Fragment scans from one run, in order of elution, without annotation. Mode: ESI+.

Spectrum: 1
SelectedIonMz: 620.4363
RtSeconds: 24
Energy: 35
ms2:
  620.4397: 100
  603.4084: 32
  89.0594: 31
  133.0855: 27
  277.2157: 23
  233.1894: 18
  87.0437: 14
  216.9536: 11
  124.9115: 11
  416.7190: 11

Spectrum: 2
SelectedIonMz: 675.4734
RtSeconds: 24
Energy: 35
ms2:
  89.0594: 100
  133.0857: 55
  479.7707: 47
  84.0574: 47
  367.2760: 43
  166.0506: 42
  158.7984: 39
  380.4276: 39
  115.9404: 37
  233.2698: 37

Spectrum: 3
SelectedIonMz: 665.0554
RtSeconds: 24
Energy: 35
ms2:
  133.0857: 100
  89.0596: 99
  277.2167: 71
  577.6239: 69
  496.2706: 63
  330.7103: 62
  179.0612: 60
  359.6646: 60
  357.0175: 59
  239.9031: 58

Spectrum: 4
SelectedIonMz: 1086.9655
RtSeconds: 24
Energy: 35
ms2:
  404.9925: 100
  768.1307: 97
  1056.8726: 92
  283.7258: 87
  437.8237: 87
  471.3447: 84
  327.3524: 79
  216.1450: 78
  195.0128: 72
  261.9695: 70

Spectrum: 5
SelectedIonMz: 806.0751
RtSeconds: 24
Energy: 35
ms2:
  133.0853: 100
  727.7823: 74
  89.0594: 72
  657.0936: 59
  276.8646: 57
  732.3823: 55
  220.2233: 53
  630.3359: 53
  200.0666: 46
  152.9548: 45

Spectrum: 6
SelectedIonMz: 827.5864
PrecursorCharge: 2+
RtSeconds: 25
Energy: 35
ms2:
  173.4566: 100
  173.4662: 53
  984.6437: 24
  1451.5397: 21
  706.1287: 20
  570.3444: 20
  632.9929: 19
  202.5922: 19
  221.7515: 19
  178.2529: 17

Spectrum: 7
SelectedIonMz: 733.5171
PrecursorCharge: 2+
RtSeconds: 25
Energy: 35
ms2:
  173.4610: 100
  133.0854: 29
  177.1116: 19
  309.1898: 11
  283.1755: 10
  670.4373: 9
  577.7739: 9
  490.4879: 9
  761.5157: 9
  725.7709: 8

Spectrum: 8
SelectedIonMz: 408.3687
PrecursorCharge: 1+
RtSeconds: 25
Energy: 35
ms2:
  195.1225: 100
  89.0596: 82
  126.8613: 62
  334.9650: 58
  106.8478: 58
  153.0377: 56
  158.0908: 53
  80.9632: 52

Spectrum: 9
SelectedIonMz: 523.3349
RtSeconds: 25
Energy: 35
ms2:
  89.0595: 100
  466.9626: 90
  477.6924: 88
  328.7632: 84
  444.1622: 82
  246.0702: 78
  99.0721: 78

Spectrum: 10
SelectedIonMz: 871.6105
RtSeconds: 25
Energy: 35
ms2:
  607.1442: 100
  186.9408: 92
  683.1521: 91
  464.6531: 89
  594.8242: 83
  625.6273: 76
  192.8275: 71
  198.8770: 65
  133.1196: 60
  104.0351: 47

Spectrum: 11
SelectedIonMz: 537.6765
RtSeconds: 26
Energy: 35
ms2:
  89.0594: 100
  482.2369: 40
  346.4308: 40
  296.9252: 38
  155.9958: 36
  116.9471: 34

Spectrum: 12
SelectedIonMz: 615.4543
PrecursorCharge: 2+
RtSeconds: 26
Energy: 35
ms2:
  173.4570: 100
  173.4659: 38
  133.0856: 32
  609.6951: 24
  477.4865: 23
  453.1855: 22
  490.1952: 22
  363.9883: 22
  416.6960: 22
  617.4100: 21

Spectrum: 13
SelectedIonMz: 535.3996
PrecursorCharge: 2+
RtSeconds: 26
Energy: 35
ms2:
  173.4586: 100
  147.3522: 48
  147.3633: 46
  133.0857: 25
  537.3388: 20
  363.6506: 19
  147.3435: 18
  147.3331: 18
  177.1117: 17
  147.3730: 17

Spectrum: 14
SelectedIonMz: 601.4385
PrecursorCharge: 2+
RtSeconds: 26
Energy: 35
ms2:
  173.4599: 100
  147.3576: 43
  133.0856: 40
  177.1118: 32
  417.2583: 20
  147.3479: 19
  147.3669: 19
  1139.1423: 16
  699.0765: 16
  134.0886: 15

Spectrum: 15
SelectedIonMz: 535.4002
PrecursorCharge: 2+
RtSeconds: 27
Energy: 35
ms2:
  173.4648: 100
  133.0856: 84
  173.4550: 61
  177.1117: 36
  491.4284: 18
  279.0053: 18
  522.1026: 17
  293.2206: 17
  708.5792: 17
  402.1226: 17

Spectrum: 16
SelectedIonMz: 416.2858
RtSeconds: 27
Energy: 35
ms2:
  133.0856: 100
  162.0151: 92
  73.0281: 88
  76.8821: 88
  205.0121: 82
  152.8651: 80

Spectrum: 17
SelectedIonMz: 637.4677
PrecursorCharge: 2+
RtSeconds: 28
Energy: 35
ms2:
  173.4569: 100
  173.4666: 54
  133.0856: 15
  598.8503: 13
  388.3616: 12
  456.1465: 12
  532.9699: 12
  672.7641: 11
  513.0867: 11
  685.6795: 11

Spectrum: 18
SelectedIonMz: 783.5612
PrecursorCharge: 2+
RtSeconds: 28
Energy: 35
ms2:
  173.4588: 100
  1522.0493: 17
  1382.3232: 8
  574.2103: 8
  359.9246: 8
  202.8186: 8
  257.7842: 7
  133.0855: 6
  169.9199: 6
  138.2558: 5

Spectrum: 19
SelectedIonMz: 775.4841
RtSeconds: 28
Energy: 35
ms2:
  133.0857: 100
  89.0595: 87
  392.0423: 69
  601.3891: 69
  200.9177: 66
  293.2972: 65
  242.7566: 64
  204.0623: 62
  215.1897: 60
  155.9204: 59

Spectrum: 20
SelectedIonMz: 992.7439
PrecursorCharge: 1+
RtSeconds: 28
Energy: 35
ms2:
  635.9622: 100
  313.0763: 98
  414.3911: 92
  426.2317: 92
  155.0162: 88
  165.8979: 80
  143.1552: 73
  109.0465: 56

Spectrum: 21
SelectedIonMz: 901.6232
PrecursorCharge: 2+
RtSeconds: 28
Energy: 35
ms2:
  173.4635: 100
  173.4541: 24
  603.5320: 21
  1530.9840: 11
  1655.6246: 11
  833.3019: 10
  936.9491: 10
  570.5729: 10
  724.8127: 9
  780.3453: 9

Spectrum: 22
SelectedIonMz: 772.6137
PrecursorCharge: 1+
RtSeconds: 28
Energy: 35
ms2:
  514.4465: 100
  506.9732: 99
  253.9552: 99
  241.2151: 92
  206.8798: 91
  198.1932: 79
  195.8035: 78
  89.0594: 71
  148.0905: 68
  128.0103: 67

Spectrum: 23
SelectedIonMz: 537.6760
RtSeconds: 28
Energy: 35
ms2:
  89.0594: 100
  133.0854: 65
  295.7607: 52
  313.2853: 51
  133.8261: 47
  335.3861: 46

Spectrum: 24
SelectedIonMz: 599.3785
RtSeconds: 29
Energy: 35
ms2:
  89.0594: 100
  133.0854: 66
  574.2847: 55
  554.4303: 51
  315.7188: 51
  311.9835: 49
  333.7801: 48
  472.1652: 47
  247.1091: 47
  527.5057: 46

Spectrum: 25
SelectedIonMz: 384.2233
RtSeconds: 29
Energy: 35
ms2:
  117.0907: 100
  211.9131: 41
  89.0595: 40
  161.8455: 38
  304.7061: 34
  72.0680: 33
  101.0502: 33
  107.9220: 31
  103.0386: 30

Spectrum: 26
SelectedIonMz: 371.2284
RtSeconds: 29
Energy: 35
ms2:
  101.0593: 100
  147.0650: 55
  89.0595: 51
  282.7621: 48
  268.2625: 47
  209.1787: 42
  222.7624: 42
  77.9001: 40
  93.0473: 39
  87.9512: 39

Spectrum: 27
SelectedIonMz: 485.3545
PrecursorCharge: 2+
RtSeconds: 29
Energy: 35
ms2:
  173.4637: 100
  173.4546: 22
  133.0855: 22
  394.6243: 16
  177.1118: 16
  501.5337: 14
  460.6585: 13
  191.8161: 12
  164.9192: 12
  153.9267: 11

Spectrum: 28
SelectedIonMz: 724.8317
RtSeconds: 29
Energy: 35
ms2:
  89.0601: 100
  133.0865: 63
  87.0443: 35
  177.1128: 29
  540.1744: 26
  473.2687: 24
  99.8958: 22
  515.2400: 22
  375.8285: 21
  321.6890: 19

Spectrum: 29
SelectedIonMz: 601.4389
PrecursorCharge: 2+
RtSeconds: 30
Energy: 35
ms2:
  173.4618: 100
  177.1116: 24
  133.0855: 21
  415.2531: 11
  293.5919: 11
  226.2958: 10
  452.0752: 10
  302.1518: 10
  262.9207: 9
  296.8066: 9

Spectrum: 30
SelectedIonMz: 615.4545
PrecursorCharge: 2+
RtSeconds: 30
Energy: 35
ms2:
  173.4595: 100
  147.3603: 47
  133.0856: 23
  147.3510: 20
  147.3400: 19
  412.0498: 17
  147.3800: 16
  147.3317: 16
  147.3700: 15
  331.8273: 14

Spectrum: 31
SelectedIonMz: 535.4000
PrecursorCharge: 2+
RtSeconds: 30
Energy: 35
ms2:
  173.4583: 100
  133.0855: 60
  177.1114: 30
  221.1371: 14
  293.6450: 14
  907.5145: 14
  737.2991: 14
  532.2233: 14
  164.9201: 12
  216.1405: 12

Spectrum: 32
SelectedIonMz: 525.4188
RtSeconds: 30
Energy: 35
ms2:
  89.0594: 100
  133.0854: 93
  306.8520: 67
  164.9202: 52
  426.8071: 40
  311.9574: 35
  344.7903: 34
  268.0547: 33
  71.9303: 33
  139.8639: 32

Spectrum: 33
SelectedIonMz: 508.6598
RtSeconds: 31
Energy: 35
ms2:
  89.0593: 100
  433.5222: 57
  272.2098: 52
  103.0154: 44
  137.8647: 41

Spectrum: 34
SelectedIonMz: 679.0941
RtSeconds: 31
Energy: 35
ms2:
  89.0592: 100
  479.7691: 99
  154.8860: 88
  150.1397: 82
  234.0751: 81
  225.8275: 75
  122.1218: 71

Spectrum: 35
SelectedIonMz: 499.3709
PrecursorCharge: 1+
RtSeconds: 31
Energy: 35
ms2:
  164.9204: 100
  89.0594: 91
  133.0859: 49
  158.9637: 47
  294.8774: 47
  362.8676: 44
  229.0668: 44
  117.1210: 44
  360.7885: 42
  459.1324: 40

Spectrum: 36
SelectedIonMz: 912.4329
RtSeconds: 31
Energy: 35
ms2:
  385.0060: 100
  143.8191: 96
  197.8046: 92
  173.1257: 91
  171.9937: 89
  141.9083: 84
  102.0534: 77
  117.8402: 72

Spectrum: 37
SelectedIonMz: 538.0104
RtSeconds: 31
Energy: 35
ms2:
  89.0595: 100
  347.8914: 50
  177.1112: 43
  465.8318: 43
  133.0857: 42
  170.1056: 37

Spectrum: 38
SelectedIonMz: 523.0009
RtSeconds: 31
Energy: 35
ms2:
  73.0283: 100
  161.8628: 83
  301.2494: 78
  89.0596: 77
  133.0854: 77
  105.0383: 73
  339.0671: 71
  240.7292: 68

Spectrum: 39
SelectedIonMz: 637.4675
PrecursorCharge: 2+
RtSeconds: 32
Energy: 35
ms2:
  173.4620: 100
  133.0858: 12
  1128.9851: 10
  281.0670: 10
  909.5358: 9
  708.6160: 9
  1229.1661: 8
  350.5179: 8
  235.7564: 8
  712.3951: 8

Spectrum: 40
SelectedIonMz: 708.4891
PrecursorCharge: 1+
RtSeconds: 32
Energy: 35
ms2:
  708.4970: 100
  663.4577: 47
  495.2696: 44
  439.2061: 30
  133.0863: 21
  607.3928: 21
  277.2174: 17
  368.8236: 17
  89.0599: 17
  177.1125: 16

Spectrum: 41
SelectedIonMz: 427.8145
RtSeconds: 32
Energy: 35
ms2:
  101.0591: 100
  375.0482: 90
  399.7555: 87
  243.1156: 83
  164.9206: 83
  117.0798: 79
  318.9652: 76
  150.1711: 72
  170.0007: 69
  88.9522: 65

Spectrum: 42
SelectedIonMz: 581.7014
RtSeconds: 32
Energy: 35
ms2:
  89.0595: 100
  299.9697: 49
  556.2997: 49
  134.8846: 46
  435.2958: 45
  552.1111: 43
  549.8477: 42

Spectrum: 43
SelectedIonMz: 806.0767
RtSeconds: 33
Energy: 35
ms2:
  89.0594: 100
  133.0856: 82
  435.3635: 68
  247.8053: 62
  199.2010: 59
  225.0104: 54
  153.0380: 47
  113.0738: 43
  98.0530: 32

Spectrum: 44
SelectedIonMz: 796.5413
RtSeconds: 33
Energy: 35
ms2:
  796.5427: 100
  227.2001: 28
  507.0913: 28
  188.7974: 27
  490.0923: 27
  720.9854: 26
  322.1439: 25
  214.8921: 24
  346.2962: 23
  156.8956: 22

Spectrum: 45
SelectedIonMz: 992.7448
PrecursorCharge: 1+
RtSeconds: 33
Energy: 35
ms2:
  370.1825: 100
  326.1722: 99
  430.1408: 99
  404.2661: 90
  452.0919: 88
  140.1744: 85
  541.5808: 85
  405.6698: 85
  181.1919: 77
  189.0595: 75

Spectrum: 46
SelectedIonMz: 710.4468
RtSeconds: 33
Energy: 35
ms2:
  89.0600: 100
  87.0443: 92
  133.0863: 83
  93.0358: 55
  221.1403: 48
  382.8135: 48
  181.9871: 45

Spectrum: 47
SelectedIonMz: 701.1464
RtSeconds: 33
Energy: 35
ms2:
  133.0862: 100
  89.0599: 99
  177.1122: 48
  134.0703: 42
  261.2148: 41
  213.9999: 39

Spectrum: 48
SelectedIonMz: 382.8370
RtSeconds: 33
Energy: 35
ms2:
  164.9202: 100
  284.8688: 23
  115.0751: 19
  98.0073: 14
  89.8976: 13
  150.0150: 13
  151.0123: 11

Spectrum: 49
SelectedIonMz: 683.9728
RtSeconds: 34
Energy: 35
ms2:
  89.0594: 100
  580.4188: 90
  97.9203: 80
  359.0275: 79
  466.9418: 64
  418.2356: 64

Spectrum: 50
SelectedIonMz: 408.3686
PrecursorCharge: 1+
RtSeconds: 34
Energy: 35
ms2:
  195.1220: 100
  164.9203: 58
  382.7317: 58
  89.0595: 58
  329.7119: 55
  354.3741: 52
  93.1036: 51
  373.7919: 48
  303.3405: 48
  92.0014: 46

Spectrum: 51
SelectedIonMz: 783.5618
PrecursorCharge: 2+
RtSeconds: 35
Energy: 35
ms2:
  173.4578: 100
  173.4669: 23
  584.0575: 14
  1269.7358: 14
  1273.3567: 14
  1249.5939: 13
  984.5108: 12
  478.7967: 12
  472.9727: 12
  216.1182: 12

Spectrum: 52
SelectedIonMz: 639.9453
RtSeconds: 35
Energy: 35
ms2:
  89.0594: 100
  133.0858: 49
  510.8682: 43
  474.4263: 43
  149.9185: 41
  313.7302: 40
  240.2717: 40
  179.8935: 39
  564.5974: 38
  183.8503: 35

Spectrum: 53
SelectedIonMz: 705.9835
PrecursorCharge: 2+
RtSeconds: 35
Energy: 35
ms2:
  173.4608: 100
  147.3605: 46
  147.3510: 26
  133.0854: 20
  1365.8918: 18
  147.3705: 17
  542.0563: 15
  389.3159: 14
  413.4182: 14
  147.3890: 14

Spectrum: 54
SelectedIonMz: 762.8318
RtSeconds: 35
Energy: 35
ms2:
  474.0436: 100
  582.8519: 99
  503.1915: 97
  279.7892: 92
  504.3258: 83
  473.8537: 83
  296.3622: 79
  186.0090: 78
  133.0854: 77
  188.9576: 76

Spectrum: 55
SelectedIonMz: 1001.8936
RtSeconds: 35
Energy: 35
ms2:
  624.8475: 100
  471.7391: 94
  214.9764: 93
  351.0466: 92
  241.0908: 88
  141.8508: 76
  169.9366: 75
  122.0769: 64
  115.1259: 61
  121.0269: 60

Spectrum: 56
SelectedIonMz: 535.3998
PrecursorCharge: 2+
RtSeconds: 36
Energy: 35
ms2:
  173.4568: 100
  133.0856: 74
  173.4663: 56
  177.1124: 19
  532.8070: 13
  794.0798: 13
  320.2405: 13
  310.1053: 13
  284.8463: 12
  187.3739: 12

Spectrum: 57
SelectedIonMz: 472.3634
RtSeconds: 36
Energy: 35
ms2:
  89.0595: 100
  133.0857: 76
  375.9763: 74
  464.7729: 73
  245.8196: 66
  226.2001: 66
  201.1976: 66
  257.1197: 66
  150.0574: 63
  269.2749: 61

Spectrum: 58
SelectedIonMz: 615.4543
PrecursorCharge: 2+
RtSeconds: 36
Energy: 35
ms2:
  173.4638: 100
  173.4550: 37
  133.0854: 17
  811.1783: 12
  1202.8732: 12
  705.1328: 12
  343.4262: 12
  529.2039: 11
  396.5363: 11
  1181.3582: 11

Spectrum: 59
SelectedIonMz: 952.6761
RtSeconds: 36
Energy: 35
ms2:
  272.0006: 100
  692.9678: 97
  884.7512: 97
  240.2728: 93
  182.9299: 86
  189.0029: 83
  133.0857: 75
  104.0943: 59
  96.0920: 49
  96.0964: 47

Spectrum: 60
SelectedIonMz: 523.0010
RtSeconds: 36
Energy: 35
ms2:
  89.0596: 100
  514.0628: 64
  137.9355: 54
  232.0623: 54
  77.8895: 51
  93.9856: 51

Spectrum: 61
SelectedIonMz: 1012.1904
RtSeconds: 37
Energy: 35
ms2:
  977.0804: 100
  253.0666: 75
  576.0370: 69
  373.2812: 62
  279.8127: 59
  199.0069: 59
  133.0853: 58
  195.2251: 51
  118.0722: 47
  144.9826: 44

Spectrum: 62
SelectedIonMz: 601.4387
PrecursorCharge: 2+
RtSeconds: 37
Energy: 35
ms2:
  173.4590: 100
  133.0856: 48
  417.2591: 25
  177.1117: 21
  204.7927: 14
  337.1805: 14
  304.7787: 12
  416.2588: 12
  757.6835: 12
  207.1024: 12

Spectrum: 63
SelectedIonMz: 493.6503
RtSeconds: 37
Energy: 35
ms2:
  89.0594: 100
  133.0858: 76
  308.8458: 65
  237.1627: 57
  338.0208: 57

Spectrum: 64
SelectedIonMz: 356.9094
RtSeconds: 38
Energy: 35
ms2:
  90.9764: 100
  220.9341: 89
  227.1273: 46
  254.0714: 38
  303.2138: 33
  173.0383: 30
  105.0311: 29
  125.9037: 29
  147.0599: 29
  129.0364: 26

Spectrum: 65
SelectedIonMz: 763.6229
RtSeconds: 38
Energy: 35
ms2:
  133.0854: 100
  295.9287: 91
  319.1482: 83
  462.7071: 83
  291.2547: 82
  579.8441: 81
  275.9559: 73
  228.9499: 73
  237.7700: 73
  271.2257: 73

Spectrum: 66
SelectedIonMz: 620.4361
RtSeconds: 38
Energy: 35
ms2:
  620.4402: 100
  89.0594: 33
  133.0856: 31
  277.2155: 23
  233.1895: 20
  491.2839: 12
  602.9691: 12
  492.5685: 11
  393.7915: 11
  367.2220: 11

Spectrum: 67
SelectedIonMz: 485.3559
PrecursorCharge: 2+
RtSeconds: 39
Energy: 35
ms2:
  173.4590: 100
  173.4681: 18
  133.0853: 17
  495.0760: 11
  883.0829: 11
  474.0226: 10
  440.6546: 10
  307.9760: 10
  407.6776: 10
  767.0733: 10

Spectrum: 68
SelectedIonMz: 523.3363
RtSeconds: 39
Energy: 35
ms2:
  89.0594: 100
  164.9197: 88
  215.1006: 74
  73.0281: 70
  91.9350: 63
  325.7662: 63
  90.9243: 60
  96.9476: 56

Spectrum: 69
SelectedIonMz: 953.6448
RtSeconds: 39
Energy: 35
ms2:
  754.3458: 100
  169.1908: 84
  223.8819: 83
  645.7262: 80
  528.5982: 77
  252.8314: 77
  140.9633: 61
  98.1214: 45

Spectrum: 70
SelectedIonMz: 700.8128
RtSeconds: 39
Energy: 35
ms2:
  89.0601: 100
  133.0863: 51
  177.1126: 30
  111.0768: 29
  287.8299: 23
  568.7671: 23
  85.1014: 21
  277.0291: 20

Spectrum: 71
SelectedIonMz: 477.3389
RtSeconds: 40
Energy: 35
ms2:
  89.0594: 100
  133.0858: 58
  324.7410: 51
  380.8498: 51
  441.3219: 50
  253.9303: 50
  188.0607: 48
  84.9862: 45
  76.8895: 43

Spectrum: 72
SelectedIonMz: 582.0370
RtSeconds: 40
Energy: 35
ms2:
  89.0594: 100
  133.0856: 65
  370.3789: 49
  487.5853: 47
  391.0367: 45
  277.1660: 44
  87.0438: 42
  157.8553: 41

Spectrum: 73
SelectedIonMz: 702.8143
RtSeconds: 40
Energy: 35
ms2:
  89.0601: 100
  133.0865: 83
  685.5142: 40
  177.1131: 35
  503.3101: 31
  221.1395: 18
  87.0444: 14
  85.1015: 12
  227.2016: 9
  117.0915: 9

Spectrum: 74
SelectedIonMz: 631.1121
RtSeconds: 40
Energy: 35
ms2:
  133.0857: 100
  89.0596: 95
  87.0435: 56
  167.1909: 52
  278.8935: 52
  90.9312: 43

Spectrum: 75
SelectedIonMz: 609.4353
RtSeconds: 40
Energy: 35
ms2:
  459.2586: 100
  246.3107: 96
  349.3356: 87
  89.0596: 87
  104.0550: 85
  79.9202: 85
  272.2749: 84
  360.7848: 83

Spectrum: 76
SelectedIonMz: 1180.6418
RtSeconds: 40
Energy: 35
ms2:
  740.9655: 100
  424.0894: 92
  642.8087: 83
  685.8429: 81
  209.0961: 81
  629.0624: 80
  322.0679: 79
  343.9893: 75
  474.9569: 75
  395.4741: 74

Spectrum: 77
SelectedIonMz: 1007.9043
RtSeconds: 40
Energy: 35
ms2:
  543.2468: 100
  130.1059: 88
  292.1375: 87
  246.2630: 77
  173.0040: 70
  126.8289: 64
  115.9962: 62
  125.0804: 61
  166.1080: 61
  120.8819: 60

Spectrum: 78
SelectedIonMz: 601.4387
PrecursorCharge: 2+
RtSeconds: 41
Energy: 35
ms2:
  173.4616: 100
  133.0855: 25
  177.1117: 12
  791.3482: 10
  871.3762: 8
  416.2574: 7
  283.1748: 7
  417.2584: 7
  245.1577: 7
  280.7946: 7

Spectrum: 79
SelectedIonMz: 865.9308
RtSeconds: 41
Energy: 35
ms2:
  133.0854: 100
  282.1875: 44
  663.8920: 39
  92.1300: 19

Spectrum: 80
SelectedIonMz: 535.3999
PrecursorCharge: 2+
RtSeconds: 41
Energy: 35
ms2:
  173.4600: 100
  133.0855: 47
  177.1117: 24
  406.7481: 16
  922.6935: 12
  636.3834: 10
  196.1804: 9
  912.9235: 9
  186.9998: 9
  403.1472: 9

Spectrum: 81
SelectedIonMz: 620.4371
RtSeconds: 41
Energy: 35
ms2:
  620.4403: 100
  603.4096: 48
  89.0595: 38
  277.2166: 29
  181.1981: 22
  133.0859: 20
  448.3354: 18
  268.2559: 17
  234.8564: 17
  111.9627: 16

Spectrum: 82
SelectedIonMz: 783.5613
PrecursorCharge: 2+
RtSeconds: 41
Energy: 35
ms2:
  173.4653: 100
  173.4557: 84
  1140.0482: 17
  937.3122: 17
  1148.1167: 17
  860.6473: 16
  1133.8752: 15
  353.2120: 15
  217.7332: 14
  527.9322: 14

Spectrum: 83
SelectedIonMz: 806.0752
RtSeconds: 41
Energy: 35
ms2:
  133.0856: 100
  470.8779: 82
  89.0594: 66
  326.0257: 64
  289.0208: 64
  461.4549: 64
  628.7728: 62
  403.4241: 58
  589.8569: 57
  150.0241: 47

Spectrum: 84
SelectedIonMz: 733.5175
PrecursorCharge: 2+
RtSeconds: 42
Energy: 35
ms2:
  173.4597: 100
  147.3618: 42
  147.3514: 23
  454.1579: 17
  447.2674: 16
  147.3713: 15
  1424.4868: 15
  235.8860: 15
  253.8702: 14
  239.3424: 13

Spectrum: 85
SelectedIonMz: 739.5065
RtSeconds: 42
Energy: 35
ms2:
  89.0595: 100
  185.2180: 76
  580.1502: 76
  595.2479: 74
  447.8792: 70
  175.8712: 61
  153.9768: 61
  304.7188: 59
  128.0788: 58
  133.0858: 57

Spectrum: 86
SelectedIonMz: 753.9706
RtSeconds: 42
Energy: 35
ms2:
  89.0594: 100
  133.0855: 87
  544.8699: 62
  177.1116: 62
  479.2648: 59
  161.0666: 54
  142.0872: 45
  102.8861: 35
  109.0244: 33
  102.1182: 32

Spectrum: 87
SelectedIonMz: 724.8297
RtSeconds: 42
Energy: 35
ms2:
  89.0601: 100
  133.0865: 91
  117.0914: 26
  87.0444: 25
  298.7295: 23
  223.1707: 23
  157.2033: 22
  361.2850: 22
  177.1122: 21
  85.1012: 20

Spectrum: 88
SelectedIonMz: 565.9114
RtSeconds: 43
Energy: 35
ms2:
  89.0595: 100
  104.9700: 74
  236.1536: 69
  178.1544: 69
  82.9959: 60

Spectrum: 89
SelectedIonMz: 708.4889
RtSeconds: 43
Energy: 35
ms2:
  708.4979: 100
  495.2689: 41
  663.4571: 36
  439.2060: 29
  383.1426: 27
  133.0863: 23
  89.0599: 19
  691.4630: 19
  327.0790: 18
  607.3937: 17

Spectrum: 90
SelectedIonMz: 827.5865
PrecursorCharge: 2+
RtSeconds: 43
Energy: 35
ms2:
  173.4628: 100
  1474.6112: 21
  802.6400: 20
  888.6804: 20
  218.8560: 19
  311.2449: 19
  710.6915: 18
  645.6365: 18
  212.3179: 18
  340.7801: 17

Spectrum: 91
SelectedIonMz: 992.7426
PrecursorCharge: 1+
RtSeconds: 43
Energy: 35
ms2:
  489.9639: 100
  682.3121: 98
  562.2070: 96
  873.3600: 95
  294.2888: 95
  520.6014: 91
  468.5221: 88
  352.2273: 87
  227.0261: 82
  255.1081: 76

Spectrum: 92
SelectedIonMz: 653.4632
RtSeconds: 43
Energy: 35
ms2:
  449.0093: 100
  89.0595: 99
  254.0078: 97
  278.9261: 96
  133.0854: 93
  626.3708: 91
  617.0552: 89
  470.1375: 86
  90.0624: 86
  120.9941: 85

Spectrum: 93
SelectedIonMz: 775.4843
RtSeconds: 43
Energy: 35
ms2:
  133.0855: 100
  244.7573: 73
  431.8043: 69
  722.4026: 66
  387.0672: 62
  228.9664: 56
  157.9721: 50
  157.9640: 46

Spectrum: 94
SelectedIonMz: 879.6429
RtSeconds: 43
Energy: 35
ms2:
  133.0854: 100
  879.6440: 69
  177.1115: 68
  862.6121: 38
  679.4089: 30
  767.5377: 29
  611.2129: 28
  636.0983: 27
  369.9726: 26
  155.0592: 22

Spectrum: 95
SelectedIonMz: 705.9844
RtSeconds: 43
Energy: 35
ms2:
  242.2822: 100
  89.0599: 94
  133.0863: 87
  193.9607: 84
  613.5335: 81
  244.2220: 80
  537.6925: 78
  171.1008: 76
  316.2613: 73
  458.8466: 73

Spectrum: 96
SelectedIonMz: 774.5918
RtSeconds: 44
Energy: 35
ms2:
  774.5937: 100
  89.0594: 77
  316.2632: 57
  218.9821: 52
  251.1108: 47
  133.0856: 45
  135.9073: 41
  90.9772: 27
  98.9504: 27

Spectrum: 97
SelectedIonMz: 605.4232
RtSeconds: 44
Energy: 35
ms2:
  605.4227: 100
  399.3796: 8
  543.6716: 8
  128.0935: 7
  147.1033: 7
  224.7875: 7
  93.0636: 7
  141.1066: 7
  180.2144: 6

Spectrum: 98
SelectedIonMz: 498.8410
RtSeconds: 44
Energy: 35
ms2:
  164.9201: 100
  89.0593: 81
  362.8654: 79
  294.8777: 74
  133.0859: 53
  479.6556: 33
  438.7704: 32
  240.8447: 32
  95.0721: 31
  240.9588: 31

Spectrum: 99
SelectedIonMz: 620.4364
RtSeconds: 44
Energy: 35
ms2:
  620.4403: 100
  89.0594: 56
  603.4097: 50
  133.0856: 45
  277.2157: 32
  233.1895: 29
  236.2940: 21
  164.9205: 19
  272.9125: 18
  87.0439: 18

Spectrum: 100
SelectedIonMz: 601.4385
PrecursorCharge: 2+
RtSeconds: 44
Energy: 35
ms2:
  173.4637: 100
  133.0855: 41
  173.4550: 27
  417.2608: 25
  177.1119: 20
  134.0886: 17
  511.7508: 13
  164.8484: 12
  252.5249: 11
  199.6271: 10

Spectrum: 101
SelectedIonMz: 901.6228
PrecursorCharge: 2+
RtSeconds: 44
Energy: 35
ms2:
  173.4588: 100
  1048.1544: 12
  853.9323: 10
  220.5560: 10
  1720.3354: 10
  684.6876: 10
  253.0643: 9
  176.6060: 9
  208.3055: 8

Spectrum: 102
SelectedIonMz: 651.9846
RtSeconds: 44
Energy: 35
ms2:
  89.0594: 100
  133.0858: 63
  177.1120: 42
  270.8250: 32
  97.0590: 31
  450.6596: 31
  283.3253: 29
  113.9384: 27

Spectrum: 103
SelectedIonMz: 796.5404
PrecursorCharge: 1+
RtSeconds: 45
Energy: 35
ms2:
  796.5425: 100
  227.1994: 31
  655.5296: 26
  309.7525: 22
  133.0853: 21
  322.1011: 20
  278.0190: 20
  113.9642: 18
  131.0695: 16
  139.8401: 16

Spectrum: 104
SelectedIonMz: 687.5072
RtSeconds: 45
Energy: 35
ms2:
  89.0594: 100
  133.0856: 79
  433.9090: 39
  455.8716: 34
  456.2909: 33
  138.0154: 32
  170.9165: 32
  331.0179: 31
  199.1251: 30
  307.6754: 30

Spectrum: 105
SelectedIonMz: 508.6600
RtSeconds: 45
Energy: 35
ms2:
  89.0594: 100
  133.0854: 58
  124.9837: 44
  88.9419: 42

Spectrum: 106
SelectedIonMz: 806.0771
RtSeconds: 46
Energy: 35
ms2:
  89.0594: 100
  133.0853: 87
  429.4590: 86
  337.4168: 85
  801.9566: 78
  261.0015: 78
  505.3711: 74
  199.0408: 73
  316.2248: 72
  219.2248: 63

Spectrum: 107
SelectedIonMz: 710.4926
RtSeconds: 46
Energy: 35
ms2:
  133.0863: 100
  89.0599: 81
  87.0442: 73
  448.7892: 53
  279.9559: 50
  88.0774: 48
  232.8366: 46
  180.1933: 46
  374.0093: 44
  407.3799: 44

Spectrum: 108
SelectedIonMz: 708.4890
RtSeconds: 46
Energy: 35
ms2:
  708.4971: 100
  495.2703: 72
  439.2063: 61
  663.4568: 39
  133.0862: 33
  383.1423: 31
  551.3333: 30
  691.4688: 28
  607.3908: 26
  89.0601: 20

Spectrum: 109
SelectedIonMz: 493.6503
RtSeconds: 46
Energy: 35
ms2:
  89.0595: 100
  133.0856: 75
  399.4721: 45
  147.1595: 35
  437.6517: 34

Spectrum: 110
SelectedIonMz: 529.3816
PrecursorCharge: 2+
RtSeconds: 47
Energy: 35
ms2:
  173.4576: 100
  173.4671: 31
  600.2947: 11
  1055.6086: 11
  605.5740: 10
  312.3903: 10
  389.0183: 9
  266.0923: 9
  211.8260: 9
  566.4881: 9

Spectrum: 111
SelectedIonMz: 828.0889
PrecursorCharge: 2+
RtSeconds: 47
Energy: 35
ms2:
  173.4612: 100
  564.4984: 9
  1372.9943: 9
  254.6328: 8
  282.5016: 8
  490.9536: 8
  674.7205: 7
  247.2421: 7
  884.7375: 7
  167.4685: 7

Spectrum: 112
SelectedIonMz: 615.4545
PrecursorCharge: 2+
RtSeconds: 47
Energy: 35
ms2:
  173.4584: 100
  133.0856: 29
  1103.2025: 17
  715.1482: 15
  826.3592: 15
  268.0692: 15
  358.1909: 15
  339.1514: 14
  359.9030: 13
  141.8715: 13

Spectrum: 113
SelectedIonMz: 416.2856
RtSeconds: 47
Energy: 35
ms2:
  173.4602: 100
  133.0859: 8
  65.9298: 8
  121.6140: 8
  295.6733: 7
  168.5443: 7
  166.7363: 6
  255.7152: 6
  70.5561: 6
  80.6365: 6

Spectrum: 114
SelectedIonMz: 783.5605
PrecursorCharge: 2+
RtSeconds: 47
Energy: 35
ms2:
  173.4607: 100
  147.3539: 36
  147.3639: 31
  1497.5280: 18
  761.1804: 17
  1093.1648: 17
  439.6642: 16
  147.3444: 15
  133.0859: 15
  493.9642: 15

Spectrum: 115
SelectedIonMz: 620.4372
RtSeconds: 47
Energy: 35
ms2:
  620.4400: 100
  603.4116: 41
  89.0594: 40
  277.2149: 32
  133.0857: 28
  121.0646: 24
  115.0537: 17
  162.1052: 14

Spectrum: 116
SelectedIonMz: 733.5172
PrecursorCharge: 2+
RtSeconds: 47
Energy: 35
ms2:
  173.4594: 100
  133.0855: 9
  1052.5801: 6
  1103.5498: 6
  1247.4414: 6
  490.3316: 6
  491.0200: 5
  795.5191: 5
  363.4878: 5
  1017.0275: 5

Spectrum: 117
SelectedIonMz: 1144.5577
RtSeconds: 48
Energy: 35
ms2:
  766.0372: 100
  280.1298: 96
  251.0293: 95
  204.1308: 84
  188.0722: 80
  179.9832: 75
  120.8668: 64

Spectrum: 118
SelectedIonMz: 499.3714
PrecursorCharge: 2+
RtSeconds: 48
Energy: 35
ms2:
  173.4650: 100
  173.4554: 63
  294.8775: 35
  164.9200: 24
  133.0855: 16
  362.8654: 15
  320.9765: 14
  226.9502: 14
  267.3430: 14
  229.4315: 13

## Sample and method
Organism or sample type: Homo sapiens
Instrument: Obitrap ID-X Tribrid
This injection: clinical group: deceased body donor; time: 219 days post-mortem; decomposition stage: Skeletonised; material: tibial bone; method: reversed-phase C18, positive ESI, lipidomics
Dataset: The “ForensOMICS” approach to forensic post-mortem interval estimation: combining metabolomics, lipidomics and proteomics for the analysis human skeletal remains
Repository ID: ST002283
